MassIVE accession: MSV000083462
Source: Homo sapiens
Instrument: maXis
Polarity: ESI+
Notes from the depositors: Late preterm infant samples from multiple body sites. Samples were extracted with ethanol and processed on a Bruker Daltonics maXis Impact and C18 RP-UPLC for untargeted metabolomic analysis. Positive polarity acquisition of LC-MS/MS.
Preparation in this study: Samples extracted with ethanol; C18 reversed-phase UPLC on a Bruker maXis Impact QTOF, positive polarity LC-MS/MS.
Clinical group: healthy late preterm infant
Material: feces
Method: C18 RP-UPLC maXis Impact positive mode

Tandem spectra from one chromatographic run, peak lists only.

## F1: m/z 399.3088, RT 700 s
[115.9654[13.6] 116.9728[6.9] 117.9594[4.4] 133.9758[8.7] 399.3082[100.0]]

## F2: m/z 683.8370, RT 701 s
[117.0914[54.3] 175.1331[50.5] 313.1984[50.3] 351.2260[54.9] 380.2504[38.7] 389.2509[75.1] 409.2685[68.5] 409.7702[48.8] 438.2906[84.0] 447.2968[100.0] 467.3149[74.9] 467.8161[56.0] 496.3341[54.2] 505.3355[46.2] 525.3544[50.0] 563.3772[66.9] 621.4176[67.0] 679.4653[68.5]]

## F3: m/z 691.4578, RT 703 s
[203.0932[7.8] 209.0337[5.2] 211.0297[5.3] 247.0564[7.9] 249.0548[6.6] 365.1445[6.0] 367.1493[5.2] 563.3781[7.9] 679.4614[7.0] 687.1420[6.6] 687.4792[21.6] 687.8089[100.0] 688.1443[78.6] 688.4803[36.4] 688.8023[6.5] 691.4640[8.1]]

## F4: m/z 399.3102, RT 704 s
[109.1050[5.5] 115.9645[11.7] 117.9585[5.0] 133.9748[5.1] 147.1201[10.2] 149.9869[4.3] 161.1329[4.6] 399.3076[100.0]]

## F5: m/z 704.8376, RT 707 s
[157.1076[12.4] 175.1354[12.3] 215.1465[16.8] 365.1382[100.0] 366.1395[20.2] 380.2442[16.3] 389.2512[26.2] 409.2700[18.2] 409.7718[16.9] 438.2886[17.1] 447.2949[37.7] 467.3056[16.3] 496.3307[22.0] 505.3372[21.3] 525.3528[11.7] 563.3740[23.1] 679.4616[21.4] 680.4612[11.8]]

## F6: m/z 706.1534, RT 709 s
[117.0917[3.2] 313.2023[3.4] 365.1363[16.6] 380.2478[3.8] 409.2739[4.6] 409.7683[3.4] 438.2897[4.2] 438.7919[3.3] 447.2937[6.3] 467.3120[6.0] 496.3312[4.2] 505.3319[4.5] 525.3488[2.7] 554.3815[3.0] 563.3757[3.0] 621.4136[4.3] 679.4654[4.5] 706.1519[100.0]]

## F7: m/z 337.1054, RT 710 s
[335.1811[21.8] 337.1062[100.0]]

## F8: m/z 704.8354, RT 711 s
[175.1330[28.8] 365.1356[100.0] 380.2478[40.2] 389.2519[44.8] 409.2656[56.9] 409.7703[28.3] 438.2909[60.3] 447.2921[59.4] 467.3106[47.0] 467.8147[25.5] 496.3315[33.9] 496.8344[25.4] 505.3346[42.2] 525.3500[34.1] 563.3800[29.6] 621.4198[29.0] 679.4622[39.2] 680.4641[24.0]]

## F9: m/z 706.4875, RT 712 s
[117.0929[3.5] 313.1992[2.8] 365.1375[8.5] 380.2448[3.6] 380.7493[2.6] 389.2526[3.5] 409.2700[4.8] 438.2933[4.9] 447.2916[4.4] 467.3094[5.7] 496.3315[4.0] 496.8309[2.9] 505.3355[3.7] 554.3763[2.4] 563.3760[3.7] 621.4218[3.0] 679.4616[3.7] 706.4882[100.0]]

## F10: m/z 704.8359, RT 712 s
[117.0910[44.4] 351.2275[50.6] 365.1383[100.0] 380.2441[55.6] 389.2516[58.2] 409.2663[77.1] 438.2892[90.5] 438.7956[35.7] 447.2953[93.2] 467.3122[82.1] 496.3325[59.0] 496.8358[38.0] 505.3358[71.7] 525.3526[39.8] 554.3704[47.5] 563.3760[54.3] 621.4202[58.3] 679.4627[55.1]]

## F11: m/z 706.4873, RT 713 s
[175.1306[2.0] 365.1366[7.6] 380.2486[3.4] 389.2504[3.8] 409.2695[4.9] 409.7737[2.8] 438.2897[4.4] 438.7885[2.6] 447.2926[4.1] 467.3114[3.6] 496.3330[4.0] 505.3307[2.8] 525.3492[2.5] 563.3801[2.5] 621.4206[3.7] 679.4626[3.4] 680.4645[2.1] 706.4871[100.0]]

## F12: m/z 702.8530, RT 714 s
[117.0911[44.4] 351.2275[37.1] 365.1393[50.9] 380.2481[69.6] 389.2537[65.1] 409.2725[80.3] 409.7685[45.8] 438.2878[99.4] 447.2928[77.1] 467.3099[83.2] 467.8067[36.6] 496.3307[66.6] 496.8348[42.4] 505.3382[100.0] 525.3491[50.6] 563.3762[53.7] 621.4189[55.8] 679.4622[62.1]]

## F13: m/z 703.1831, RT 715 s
[117.0909[41.7] 175.1341[52.1] 313.2000[50.6] 365.1362[42.7] 389.2505[67.6] 409.2707[90.1] 409.7699[47.1] 438.2906[100.0] 447.2944[89.6] 467.3108[76.1] 467.8174[46.1] 496.3317[72.9] 505.3351[68.8] 525.3516[63.9] 563.3779[74.2] 583.4012[42.4] 621.4185[52.8] 679.4595[75.9]]
